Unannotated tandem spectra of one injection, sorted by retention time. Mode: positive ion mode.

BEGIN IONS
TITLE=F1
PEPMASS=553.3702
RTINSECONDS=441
221.1357 49
235.0847 56
277.1899 48
334.1671 62
336.1949 56
493.2721 57
511.2510 49
547.3406 47
551.3560 184
553.3729 999
END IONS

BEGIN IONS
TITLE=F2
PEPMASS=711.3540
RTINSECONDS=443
191.1472 270
217.1227 895
218.1233 568
235.1279 260
401.2194 253
457.2038 262
633.1970 266
651.3286 396
709.4599 625
711.3596 999
END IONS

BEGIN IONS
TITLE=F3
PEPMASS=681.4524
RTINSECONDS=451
248.1687 20
501.3774 39
597.2627 28
620.3465 26
624.1436 20
641.3817 24
646.3890 21
678.4452 28
679.4381 142
681.4526 999
END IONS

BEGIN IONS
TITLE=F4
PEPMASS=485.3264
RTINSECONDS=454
193.1219 334
217.1594 167
301.1803 182
351.3044 187
369.3141 383
370.3149 214
411.3308 599
439.3173 999
440.3172 446
485.3207 551
END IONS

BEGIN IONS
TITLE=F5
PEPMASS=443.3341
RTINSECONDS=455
188.1132 74
197.1360 117
201.1648 77
215.1768 90
219.1810 72
249.1607 73
296.1252 82
326.3181 73
366.3306 76
443.3329 999
END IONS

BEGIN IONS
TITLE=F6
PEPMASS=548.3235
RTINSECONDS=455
225.1239 167
234.1504 379
251.0648 175
312.1783 413
321.9729 194
436.1928 290
488.3000 380
488.3564 166
529.3299 174
548.3227 999
END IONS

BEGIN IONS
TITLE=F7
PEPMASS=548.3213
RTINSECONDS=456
207.1421 302
234.1499 648
252.1566 210
254.0610 221
312.1751 228
376.1718 183
436.1967 231
488.2963 617
489.2983 239
548.3228 999
END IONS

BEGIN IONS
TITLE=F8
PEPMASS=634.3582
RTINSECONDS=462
260.1630 236
278.1720 233
462.2178 136
514.3047 148
574.3344 335
575.3428 138
577.2495 193
631.3950 141
632.3910 163
634.3541 999
END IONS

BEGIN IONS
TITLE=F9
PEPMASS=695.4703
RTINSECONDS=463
184.0721 85
203.1833 19
261.1795 18
261.2230 15
279.2343 14
391.7240 16
396.2468 17
668.2793 20
693.4470 97
695.4702 999
END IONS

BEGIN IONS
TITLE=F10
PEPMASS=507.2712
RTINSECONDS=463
219.1802 57
225.1615 70
263.0757 56
335.1866 48
359.1813 53
409.3066 73
436.3505 64
473.1063 51
505.3308 112
507.2722 999
END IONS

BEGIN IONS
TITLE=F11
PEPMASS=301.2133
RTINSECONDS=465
179.1212 108
187.1511 100
189.1660 98
192.0751 106
201.1654 283
209.0481 113
215.1780 118
219.1419 154
257.2259 999
258.2383 127
END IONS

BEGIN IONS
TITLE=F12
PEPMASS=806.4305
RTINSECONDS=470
184.0751 196
312.1923 130
331.2218 117
369.2911 107
634.2770 116
724.5372 497
746.4114 181
747.4098 184
804.5344 111
806.4291 999
END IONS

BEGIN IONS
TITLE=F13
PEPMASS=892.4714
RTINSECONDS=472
279.2254 149
281.1793 115
338.2085 142
357.2301 101
395.2987 107
398.2414 139
832.4396 323
833.4337 137
889.4819 162
892.4636 999
END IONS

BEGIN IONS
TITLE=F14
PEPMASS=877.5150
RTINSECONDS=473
187.1509 67
269.2173 63
278.2122 59
300.1635 60
395.3031 67
579.8244 61
621.2675 82
847.5302 70
875.4792 60
877.5204 999
END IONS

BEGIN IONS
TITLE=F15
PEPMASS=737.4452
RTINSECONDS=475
206.1000 25
414.3717 24
459.2161 140
460.2275 41
519.2952 190
677.3342 30
735.4246 57
735.4692 41
735.5240 31
737.4448 999
END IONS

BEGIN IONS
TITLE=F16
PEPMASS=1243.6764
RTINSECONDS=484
607.2547 105
608.2555 49
625.2645 588
626.2684 267
627.2838 67
635.2484 146
653.2592 999
654.2613 315
655.2740 184
1241.6030 82
END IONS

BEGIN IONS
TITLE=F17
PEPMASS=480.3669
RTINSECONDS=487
205.1228 89
267.2146 83
304.2437 92
309.2855 86
383.3620 110
384.3436 103
399.3275 105
477.3343 999
477.4657 84
478.3325 421
END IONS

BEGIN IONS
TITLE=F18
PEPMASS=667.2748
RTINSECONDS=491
313.2698 151
589.2416 128
617.2301 138
618.2393 127
649.2772 372
650.2725 178
651.2803 309
665.4615 441
665.4938 313
667.2759 999
END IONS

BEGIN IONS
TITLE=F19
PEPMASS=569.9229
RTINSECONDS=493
175.1406 129
266.1351 244
368.3509 999
369.3558 238
389.2458 208
447.2926 285
505.3343 362
555.3981 112
563.3774 185
567.3932 155
END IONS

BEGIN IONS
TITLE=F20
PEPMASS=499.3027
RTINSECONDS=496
181.1220 69
199.1679 32
208.1347 62
236.1268 114
241.1210 31
367.2175 38
423.3716 41
482.3678 37
497.3476 53
499.3043 999
END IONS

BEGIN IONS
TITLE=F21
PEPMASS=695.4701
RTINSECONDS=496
173.1351 57
261.2275 60
267.1666 58
661.4268 65
665.4692 105
666.4699 59
693.3021 76
693.3539 62
693.4561 115
695.4720 999
END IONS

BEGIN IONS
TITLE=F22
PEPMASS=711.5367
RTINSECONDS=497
209.1539 56
663.4559 66
677.4656 75
690.5267 71
691.5266 76
708.4761 64
708.5320 261
709.4958 89
709.5404 172
711.5388 999
END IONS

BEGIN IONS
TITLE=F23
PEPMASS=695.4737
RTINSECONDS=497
261.2204 95
270.0700 66
325.3027 71
411.3644 65
578.5166 64
610.2777 115
665.4584 151
693.4359 119
693.4836 146
695.4714 999
END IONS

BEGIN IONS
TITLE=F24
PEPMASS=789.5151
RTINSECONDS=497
184.0743 999
185.0759 268
223.1652 272
269.1761 391
275.1969 206
335.2570 480
336.2663 260
529.3912 284
605.5452 214
609.4492 212
END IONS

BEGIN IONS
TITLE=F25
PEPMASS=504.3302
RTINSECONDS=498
213.0744 218
236.1270 311
387.2838 164
392.2058 452
393.2060 259
449.2789 193
463.3281 157
481.3362 197
501.3691 179
504.3260 999
END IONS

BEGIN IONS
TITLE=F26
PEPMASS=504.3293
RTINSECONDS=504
190.1238 160
236.1288 379
237.1317 145
254.1389 316
332.1857 318
388.2481 195
392.2053 145
444.3073 650
445.3099 163
504.3259 999
END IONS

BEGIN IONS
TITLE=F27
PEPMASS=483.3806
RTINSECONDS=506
173.0977 42
190.1203 80
192.1955 46
236.1311 78
237.1330 43
254.1396 102
315.2225 56
331.2005 44
481.3422 64
483.3781 999
END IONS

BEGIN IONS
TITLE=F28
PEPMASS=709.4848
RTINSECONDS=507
193.1278 26
279.2299 71
516.4826 26
679.4862 191
680.4761 76
690.5190 38
706.4353 30
706.5283 49
707.4657 74
709.4841 999
END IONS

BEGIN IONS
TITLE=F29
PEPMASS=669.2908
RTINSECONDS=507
490.2025 421
564.2778 338
580.2668 631
582.2855 999
583.2886 287
605.2425 318
607.2543 234
666.4959 462
667.2769 291
669.2943 349
END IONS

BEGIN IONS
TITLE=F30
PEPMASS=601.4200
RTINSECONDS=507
231.1594 377
275.2093 408
325.2113 421
331.2029 496
389.2524 658
505.3398 447
521.3884 637
543.3780 999
598.4372 596
601.4267 385
END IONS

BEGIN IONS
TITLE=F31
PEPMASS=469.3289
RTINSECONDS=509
181.1206 40
185.1349 46
247.1304 39
435.3349 42
437.2810 42
450.3257 37
451.3073 65
453.3252 47
467.3761 47
469.3262 999
END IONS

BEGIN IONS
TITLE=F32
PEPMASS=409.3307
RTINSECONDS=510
173.1015 74
175.1067 141
177.1282 74
187.1133 73
191.1092 999
216.1605 107
267.1726 86
313.2879 92
391.3271 90
393.3152 93
END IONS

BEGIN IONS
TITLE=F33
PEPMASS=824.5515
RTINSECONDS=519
259.2089 310
275.2034 146
333.2422 543
334.2460 202
335.2573 999
336.2635 321
367.3199 152
483.3839 271
611.4692 178
783.4626 140
END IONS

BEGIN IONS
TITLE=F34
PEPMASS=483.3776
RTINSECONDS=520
182.9814 38
195.1218 37
217.1911 37
228.0256 34
255.2082 37
283.1591 32
318.9172 33
428.2712 42
481.3730 120
483.3828 999
END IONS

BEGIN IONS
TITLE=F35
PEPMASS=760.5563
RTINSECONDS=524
257.2271 248
272.2591 999
273.2189 314
274.2550 264
275.2093 409
275.2393 347
314.2759 286
429.3692 316
436.3395 259
757.5299 288
END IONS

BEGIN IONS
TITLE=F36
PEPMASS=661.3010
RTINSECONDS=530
459.2182 204
473.2354 302
487.2482 165
515.2457 568
516.2470 243
547.2674 184
575.2643 999
576.2661 344
601.2802 205
661.3004 435
END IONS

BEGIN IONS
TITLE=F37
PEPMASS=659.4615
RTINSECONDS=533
313.1956 438
331.2082 451
389.2519 742
447.2946 302
563.5051 801
564.5070 266
575.2679 999
621.4165 306
657.4099 268
657.4578 312
END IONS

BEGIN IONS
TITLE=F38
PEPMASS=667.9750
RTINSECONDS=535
233.1782 236
447.2922 349
505.3313 283
545.3522 186
665.2931 999
665.4014 209
665.4741 175
665.5101 223
666.2974 551
666.4374 182
END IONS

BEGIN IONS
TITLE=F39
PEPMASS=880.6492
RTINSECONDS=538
262.2533 609
263.2558 278
451.3169 999
452.3215 379
453.3249 79
516.4778 231
517.4822 225
518.4907 77
534.4890 173
535.4892 163
END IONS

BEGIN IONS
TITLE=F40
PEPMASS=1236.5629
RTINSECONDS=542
607.2946 370
608.2947 92
609.2934 57
629.2715 999
629.4028 43
630.2745 444
630.4048 21
631.2819 102
632.2840 44
632.4026 24
END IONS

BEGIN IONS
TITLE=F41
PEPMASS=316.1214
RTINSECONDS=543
197.0831 162
226.1573 128
237.1146 129
238.1334 204
238.1625 102
244.0383 134
260.0576 999
261.0649 144
262.0568 358
316.1188 877
END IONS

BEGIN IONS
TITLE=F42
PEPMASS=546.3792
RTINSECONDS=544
183.0657 249
185.0814 145
191.0717 70
432.2318 199
434.2491 268
437.2158 83
489.3135 136
490.3035 98
544.3616 181
546.3767 999
END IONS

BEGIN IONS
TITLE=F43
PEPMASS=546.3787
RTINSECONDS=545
183.0641 71
237.0772 87
255.0854 109
378.2249 63
432.2328 109
434.2495 219
437.2162 88
488.3071 64
544.3607 149
546.3746 999
END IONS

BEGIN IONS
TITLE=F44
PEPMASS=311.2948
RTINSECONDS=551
237.2373 452
240.1753 799
242.1112 599
251.0223 391
253.1904 391
258.8659 712
271.2172 834
295.0897 999
299.2383 513
309.2852 495
END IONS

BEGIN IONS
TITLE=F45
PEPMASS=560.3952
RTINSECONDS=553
197.0778 392
199.0899 166
236.1326 191
237.1294 166
446.2517 594
447.2483 291
448.2649 192
500.3654 238
558.3717 387
560.3879 999
END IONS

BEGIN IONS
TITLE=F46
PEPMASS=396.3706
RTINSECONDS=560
177.1622 484
185.1328 468
199.1498 527
213.1725 401
227.1792 436
241.1964 589
255.2129 999
289.2910 413
327.3015 484
396.3706 769
END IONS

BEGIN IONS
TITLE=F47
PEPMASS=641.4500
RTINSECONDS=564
217.1195 95
235.1316 102
236.1353 88
263.1278 328
281.1385 157
317.1854 348
477.3179 999
478.3195 315
638.4767 90
639.4775 99
END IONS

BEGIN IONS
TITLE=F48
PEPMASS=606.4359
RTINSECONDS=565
217.1224 603
235.1339 505
258.1465 517
276.1590 995
322.1678 888
336.1770 753
434.2969 449
547.2658 999
604.4267 473
606.4362 905
END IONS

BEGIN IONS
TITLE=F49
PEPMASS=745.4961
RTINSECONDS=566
184.0766 125
491.3436 287
493.3590 149
663.4971 246
664.4947 151
684.4505 127
685.4741 999
686.4749 418
743.5067 163
745.4905 774
END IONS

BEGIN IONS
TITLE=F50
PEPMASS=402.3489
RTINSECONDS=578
177.0938 999
191.1082 297
192.1113 127
200.1455 72
203.1370 71
223.1353 59
331.2126 76
338.3594 70
359.2897 76
402.3509 505
END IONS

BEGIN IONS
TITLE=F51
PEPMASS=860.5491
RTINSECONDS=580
415.1730 338
416.1788 81
471.2420 177
472.2374 85
527.2979 276
563.2322 88
800.5297 131
801.5279 84
858.5347 103
860.5476 999
END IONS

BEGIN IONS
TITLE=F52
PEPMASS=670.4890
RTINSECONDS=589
200.0913 559
210.0740 300
256.1534 518
267.1236 507
284.1453 423
294.1337 300
386.2198 531
411.3597 380
498.3411 697
610.4640 999
END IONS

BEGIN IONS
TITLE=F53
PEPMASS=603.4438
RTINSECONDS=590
227.0914 84
255.0879 121
378.1896 119
490.3145 769
491.3186 224
492.3262 86
600.4219 185
601.4295 192
601.4808 119
603.4465 999
END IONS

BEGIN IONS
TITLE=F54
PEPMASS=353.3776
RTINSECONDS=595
212.0887 999
235.1562 614
336.3618 746
351.3585 963
END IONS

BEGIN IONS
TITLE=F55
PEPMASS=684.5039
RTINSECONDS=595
210.0765 490
235.1350 421
262.1454 297
265.1378 280
309.1323 890
365.1901 284
382.2179 739
512.3607 316
519.3626 999
624.4837 490
END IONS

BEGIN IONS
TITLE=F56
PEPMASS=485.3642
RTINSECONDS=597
201.1636 183
206.1986 180
217.0521 999
218.0470 243
219.0593 170
223.1525 185
256.1793 169
327.1874 162
483.3479 376
485.3630 890
END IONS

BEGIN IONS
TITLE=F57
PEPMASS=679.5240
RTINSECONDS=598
279.1332 160
353.2035 158
391.2574 999
392.2588 104
409.2723 168
465.3324 220
521.3943 318
595.4673 209
596.4709 131
679.5225 189
END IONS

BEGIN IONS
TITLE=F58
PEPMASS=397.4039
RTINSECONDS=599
186.9874 21
197.2034 26
213.1562 26
226.1412 24
285.0633 20
297.2192 21
321.3306 23
368.2852 26
394.3470 315
395.3485 999
END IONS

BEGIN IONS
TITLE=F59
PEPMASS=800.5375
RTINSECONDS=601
309.0973 185
311.1152 213
519.2910 198
521.3142 186
533.2505 426
534.2502 258
592.2701 301
593.2752 999
594.2814 281
800.5338 922
END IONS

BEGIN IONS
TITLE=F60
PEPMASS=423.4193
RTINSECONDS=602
173.1320 378
189.1293 239
189.1646 396
191.1072 277
191.1860 374
203.1777 250
217.1581 999
223.1527 291
227.1744 235
245.2257 436
END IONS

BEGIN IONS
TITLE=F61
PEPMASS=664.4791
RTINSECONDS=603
260.1290 148
337.2197 109
392.2737 106
396.2326 111
440.2315 282
492.3289 115
552.3505 653
553.3549 127
554.3630 113
664.4763 999
END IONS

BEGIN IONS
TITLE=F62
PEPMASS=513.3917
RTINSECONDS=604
198.0865 56
219.1445 128
226.1227 98
235.0955 999
236.0945 144
258.1509 82
364.1732 63
465.3830 51
475.3673 67
481.3753 76
END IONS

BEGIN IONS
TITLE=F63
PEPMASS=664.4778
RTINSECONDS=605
278.1389 71
324.1404 58
351.1265 91
380.2087 76
440.2219 79
492.3341 191
552.3527 551
553.3521 175
662.4998 174
664.4764 999
END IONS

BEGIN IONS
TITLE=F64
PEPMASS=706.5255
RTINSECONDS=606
306.1381 90
326.1561 59
352.1404 94
438.2775 58
482.2739 210
550.4067 88
594.3992 540
595.4065 148
596.4023 94
706.5255 999
END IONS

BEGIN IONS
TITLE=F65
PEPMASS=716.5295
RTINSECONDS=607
221.0799 625
249.0749 941
265.0686 263
267.0865 999
268.0903 387
285.0966 391
350.1925 202
424.2686 281
453.2838 200
573.4875 268
END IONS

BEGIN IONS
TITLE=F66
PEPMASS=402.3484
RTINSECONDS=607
177.0932 999
192.1075 135
195.1363 202
209.1526 292
223.1709 268
237.1832 259
251.2072 205
349.3105 143
355.2126 151
387.3588 131
END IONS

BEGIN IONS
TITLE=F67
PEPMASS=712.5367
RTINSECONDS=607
265.0741 611
266.1422 408
267.0853 880
294.1324 784
312.1433 526
350.1950 908
368.2077 814
424.2714 999
442.2833 375
480.3275 429
END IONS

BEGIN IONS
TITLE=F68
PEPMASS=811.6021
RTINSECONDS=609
272.1656 108
316.1524 153
334.1599 132
338.1591 120
344.1507 146
360.1423 263
362.1602 999
363.1627 259
380.1677 752
436.2320 190
END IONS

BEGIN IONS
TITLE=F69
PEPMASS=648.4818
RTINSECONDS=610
177.0905 915
190.1229 303
193.1205 504
217.1020 395
265.1765 375
286.1422 999
304.1531 389
337.2312 347
378.2289 713
648.4775 291
END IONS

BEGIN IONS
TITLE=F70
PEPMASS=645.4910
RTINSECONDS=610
177.0886 999
178.0898 218
193.1226 319
217.1039 389
265.1767 391
286.1413 500
304.1582 251
309.2047 462
337.2338 613
378.2274 305
END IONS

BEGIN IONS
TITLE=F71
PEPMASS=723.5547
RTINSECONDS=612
234.2216 426
246.1516 408
277.1776 418
290.1373 853
293.2093 287
316.1148 414
318.1311 781
336.1440 999
544.5156 446
721.5364 547
END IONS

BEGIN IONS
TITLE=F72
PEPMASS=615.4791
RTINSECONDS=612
177.0896 999
191.1095 258
193.1193 741
195.0644 302
197.0805 276
222.0508 228
309.2050 415
337.2324 346
469.3488 212
470.3592 227
END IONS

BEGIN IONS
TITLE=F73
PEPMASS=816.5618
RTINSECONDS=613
265.1071 107
281.1017 212
283.1182 239
284.1211 66
293.1795 67
302.1450 62
363.1637 120
756.5341 126
814.5431 438
816.5555 999
END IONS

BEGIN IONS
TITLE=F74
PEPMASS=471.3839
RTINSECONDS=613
207.0807 135
239.1770 142
312.2001 171
375.3509 156
393.3783 166
397.3470 999
398.3521 374
411.3639 170
439.3612 164
471.3777 779
END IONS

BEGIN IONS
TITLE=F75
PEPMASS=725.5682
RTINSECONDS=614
228.0885 392
244.1344 429
246.1473 575
290.1376 834
291.1426 267
318.1335 349
336.1450 999
340.2138 327
452.3362 423
470.3448 315
END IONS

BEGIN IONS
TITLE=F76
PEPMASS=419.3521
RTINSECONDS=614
180.1050 225
191.1067 200
205.1201 370
205.1936 213
252.0541 157
307.2198 159
331.1365 196
359.3428 211
417.2495 144
419.3524 999
END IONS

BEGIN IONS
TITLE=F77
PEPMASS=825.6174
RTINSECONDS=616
288.1584 93
306.1699 104
316.1565 65
332.1499 104
334.1637 999
335.1672 236
350.1584 63
352.1725 230
353.1813 45
464.2986 51
END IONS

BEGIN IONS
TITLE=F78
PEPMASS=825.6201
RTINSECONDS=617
260.1654 61
288.1587 105
306.1723 127
316.1538 73
332.1506 142
334.1657 999
335.1674 297
350.1625 65
352.1778 172
464.2941 79
END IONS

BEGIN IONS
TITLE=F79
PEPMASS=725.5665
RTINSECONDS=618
244.1332 247
248.1286 180
266.1352 169
290.1444 199
294.1334 999
295.1393 154
312.1470 209
318.1346 235
334.1282 153
336.1441 372
END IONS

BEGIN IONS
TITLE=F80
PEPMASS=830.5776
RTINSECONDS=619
251.1309 39
295.1187 129
296.1187 67
297.1328 100
298.1387 40
334.1655 111
335.1680 40
770.5582 83
828.5566 118
830.5731 999
END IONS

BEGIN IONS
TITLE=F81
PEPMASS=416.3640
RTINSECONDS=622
177.0883 126
191.1063 999
192.1111 137
210.1441 110
217.1241 91
323.2643 83
369.3553 80
371.2582 129
414.4050 83
416.3628 864
END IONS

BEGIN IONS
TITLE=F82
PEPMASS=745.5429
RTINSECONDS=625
253.1059 131
308.1496 136
309.1485 56
572.3903 131
632.4102 123
684.5156 275
685.5212 183
742.5173 118
743.5314 108
745.5423 999
END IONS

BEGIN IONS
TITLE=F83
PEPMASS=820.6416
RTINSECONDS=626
315.2055 273
317.2236 325
332.1499 311
334.1623 179
343.2011 264
389.2059 999
390.2099 373
435.2811 213
547.4108 240
818.5656 250
END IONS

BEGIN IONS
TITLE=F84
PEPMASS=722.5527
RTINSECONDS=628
216.1412 252
241.1929 306
250.1520 222
262.1416 359
280.1532 235
290.1417 314
308.1473 999
309.1701 183
312.1423 189
467.3238 407
END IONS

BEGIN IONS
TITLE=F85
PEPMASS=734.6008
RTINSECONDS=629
173.1318 177
255.2118 186
279.1340 102
289.1910 110
306.1330 283
308.1513 217
317.1828 175
345.1817 999
346.1852 159
363.1924 229
END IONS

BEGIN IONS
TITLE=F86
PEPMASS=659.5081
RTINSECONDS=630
225.0777 279
227.0899 424
434.2549 170
544.3610 362
545.3606 212
546.3723 415
547.3792 196
656.4844 816
657.4913 628
659.5053 999
END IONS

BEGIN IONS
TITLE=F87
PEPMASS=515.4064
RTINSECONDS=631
203.1031 15
219.0980 28
220.0653 12
253.2022 12
456.2187 11
483.3809 999
484.3806 205
485.3867 63
501.3836 18
515.4065 943
END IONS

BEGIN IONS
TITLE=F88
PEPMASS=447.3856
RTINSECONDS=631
185.1323 157
213.1721 165
225.1620 300
233.2279 262
239.1805 179
253.1975 265
383.3632 282
393.3509 999
394.3576 363
411.3617 678
END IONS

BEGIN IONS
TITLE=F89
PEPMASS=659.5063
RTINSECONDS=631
225.0748 118
227.0939 193
434.2509 116
544.3588 162
546.3751 550
547.3818 165
548.3819 87
656.4827 364
657.4846 242
659.5047 999
END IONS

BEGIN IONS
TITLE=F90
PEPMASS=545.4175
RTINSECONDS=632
191.1048 999
191.1593 159
195.1008 171
220.2071 176
223.1245 148
279.1202 141
281.0785 251
287.1987 141
289.2141 136
336.1770 131
END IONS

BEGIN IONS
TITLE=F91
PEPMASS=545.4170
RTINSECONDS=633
167.0386 111
191.1076 999
191.1741 151
192.1091 147
214.1617 157
221.2175 122
223.1235 147
230.0792 146
430.3708 142
542.4787 136
END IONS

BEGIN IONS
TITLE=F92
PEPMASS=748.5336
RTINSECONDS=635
285.2418 525
299.2636 210
320.1561 231
339.2945 275
340.2889 200
437.3413 200
666.5281 465
688.5047 917
689.5154 335
748.5383 999
END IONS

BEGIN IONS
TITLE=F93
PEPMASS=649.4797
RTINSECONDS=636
190.1210 51
204.1180 55
216.0996 120
234.1128 84
262.1079 267
263.1085 44
264.1227 53
280.1159 47
468.3484 74
649.4794 999
END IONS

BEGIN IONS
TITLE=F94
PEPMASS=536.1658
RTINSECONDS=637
221.0850 80
281.0538 405
299.0611 999
300.0639 338
301.0605 237
344.9749 255
346.9910 99
359.0318 253
415.0335 91
417.0340 127
END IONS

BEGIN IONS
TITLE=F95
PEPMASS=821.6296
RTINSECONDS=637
305.1545 430
306.1555 276
345.2167 999
435.2862 396
453.2970 238
519.3405 270
547.4132 322
566.4313 289
761.6161 461
819.6404 264
END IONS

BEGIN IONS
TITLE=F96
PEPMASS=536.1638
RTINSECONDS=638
225.0419 190
239.0947 233
281.0486 252
283.0266 129
299.0619 999
300.0628 420
301.0576 235
326.9638 211
344.9741 342
415.0390 296
END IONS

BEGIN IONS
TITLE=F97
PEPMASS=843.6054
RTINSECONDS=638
277.1783 75
291.1419 56
533.2711 54
549.4062 132
593.2801 98
761.5956 79
783.5837 138
784.6004 84
841.6402 55
843.6024 999
END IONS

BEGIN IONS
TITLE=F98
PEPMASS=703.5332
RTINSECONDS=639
177.0869 661
178.0889 215
193.1198 196
265.1775 999
337.2346 798
338.2423 222
353.2652 157
425.3244 266
594.3945 212
703.5258 169
END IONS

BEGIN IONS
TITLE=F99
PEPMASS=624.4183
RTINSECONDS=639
327.0737 130
383.1452 158
439.2086 254
495.2648 999
496.2682 342
534.2302 118
551.3232 443
552.3394 188
622.0203 125
622.4510 123
END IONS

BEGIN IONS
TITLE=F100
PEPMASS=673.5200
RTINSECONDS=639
177.0887 943
193.1208 847
265.1736 572
283.2591 78
337.2361 999
338.2366 216
339.2334 82
353.2678 89
425.3211 282
497.3758 190
END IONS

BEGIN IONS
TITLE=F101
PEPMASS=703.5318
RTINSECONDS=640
177.0879 999
178.0903 146
193.1243 230
265.1793 567
337.2353 776
338.2381 226
425.3262 155
436.2699 172
550.4059 272
594.3931 296
END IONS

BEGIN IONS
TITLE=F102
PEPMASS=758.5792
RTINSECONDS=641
203.0697 304
225.1071 304
237.1345 304
249.0755 378
267.0824 562
295.0769 999
296.0810 439
313.0916 444
313.2764 437
621.4830 330
END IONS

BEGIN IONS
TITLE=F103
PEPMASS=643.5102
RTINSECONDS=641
177.0882 986
177.1251 73
178.0843 61
193.1192 672
194.1230 67
265.1775 81
337.2331 999
338.2372 319
353.2583 69
497.3825 307
END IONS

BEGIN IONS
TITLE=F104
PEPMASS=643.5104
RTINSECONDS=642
177.0892 725
178.0906 60
193.1193 676
265.1768 78
337.2338 999
338.2387 99
353.2634 92
365.1869 75
497.3812 450
498.3756 172
END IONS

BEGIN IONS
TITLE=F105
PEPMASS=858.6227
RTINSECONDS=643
293.1041 165
309.1003 391
311.1089 999
312.1191 230
313.1233 180
353.1248 141
367.1749 252
497.3137 130
591.2625 152
856.6021 159
END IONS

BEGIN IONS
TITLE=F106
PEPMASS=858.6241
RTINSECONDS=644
285.9734 135
291.0845 140
293.1080 185
309.0949 189
311.1109 999
312.1147 93
367.1695 278
377.1810 98
424.2316 111
780.5862 93
END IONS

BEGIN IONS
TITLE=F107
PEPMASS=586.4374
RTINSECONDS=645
324.2118 51
362.1922 43
363.1897 44
418.2523 250
420.2581 30
474.3123 999
475.3139 220
530.3774 241
531.3813 90
586.4391 44
END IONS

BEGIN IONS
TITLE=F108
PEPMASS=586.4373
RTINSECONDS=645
342.2284 17
362.1865 75
418.2512 310
419.2575 63
474.3127 999
475.3162 311
476.3197 41
530.3721 320
531.3766 126
586.4390 22
END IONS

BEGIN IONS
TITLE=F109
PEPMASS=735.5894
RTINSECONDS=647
279.1400 199
305.1713 112
391.2543 999
392.2589 113
409.2651 221
465.3364 101
521.3819 149
539.4120 106
651.5321 236
735.5879 151
END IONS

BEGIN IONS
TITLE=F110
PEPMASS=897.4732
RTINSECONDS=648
415.1762 144
416.1810 129
471.2375 144
563.2274 999
564.2253 270
619.2982 526
620.2883 95
675.3545 442
676.3553 302
677.3894 183
END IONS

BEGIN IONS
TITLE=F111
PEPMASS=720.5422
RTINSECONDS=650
234.1472 209
392.2784 195
452.2945 316
453.3044 187
564.4285 679
565.4298 293
608.4164 427
609.4033 216
609.4359 151
720.5379 999
END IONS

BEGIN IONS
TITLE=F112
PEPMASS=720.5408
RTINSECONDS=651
278.1392 88
452.3029 146
496.2933 112
548.3896 152
564.4280 216
565.4227 91
608.4165 269
609.4210 149
610.4246 100
720.5388 999
END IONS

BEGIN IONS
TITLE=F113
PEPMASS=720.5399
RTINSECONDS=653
278.1430 100
436.2673 118
452.2999 85
496.2845 153
497.2909 70
548.4000 134
608.4130 525
609.4183 282
660.5248 55
720.5409 999
END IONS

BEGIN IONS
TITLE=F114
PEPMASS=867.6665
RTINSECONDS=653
290.1752 118
316.1514 198
323.1121 171
334.1609 133
335.1649 116
360.1427 270
362.1593 999
363.1649 148
380.1713 430
381.1736 193
END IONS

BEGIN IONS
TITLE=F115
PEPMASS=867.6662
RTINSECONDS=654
300.1577 72
316.1519 121
323.1159 77
334.1656 138
360.1427 96
362.1610 999
363.1593 136
378.1613 85
380.1700 454
436.2284 175
END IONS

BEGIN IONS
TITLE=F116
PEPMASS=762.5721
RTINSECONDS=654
175.1122 157
223.1783 161
227.1462 155
229.1133 150
239.2372 241
257.2543 195
299.0639 145
313.2729 999
356.0702 269
551.5038 420
END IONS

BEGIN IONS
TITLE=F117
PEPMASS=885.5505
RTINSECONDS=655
533.2601 246
534.2560 59
592.2648 339
593.2745 999
594.2719 409
595.2831 105
867.5388 599
868.5411 438
869.5436 111
885.5460 872
END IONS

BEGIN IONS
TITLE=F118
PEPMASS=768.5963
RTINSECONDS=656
210.0778 203
265.0696 305
267.0827 318
283.0857 349
322.1261 213
350.2009 470
396.2745 190
424.2722 780
480.3270 999
554.4056 282
END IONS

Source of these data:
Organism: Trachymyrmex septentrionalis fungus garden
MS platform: maXis
Study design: Fungus garden samples from the ant Trachymyrmex septentrionalis were collected at several sites and extracted for untargeted LC-MS/MS. The data serve as a test set for the Network Annotation Propagation tool, with no experimental comparison.
This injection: material: fungus garden; extract: dichloromethane/methanol; method: C18 reversed phase, ESI, maXis Q-TOF
Project: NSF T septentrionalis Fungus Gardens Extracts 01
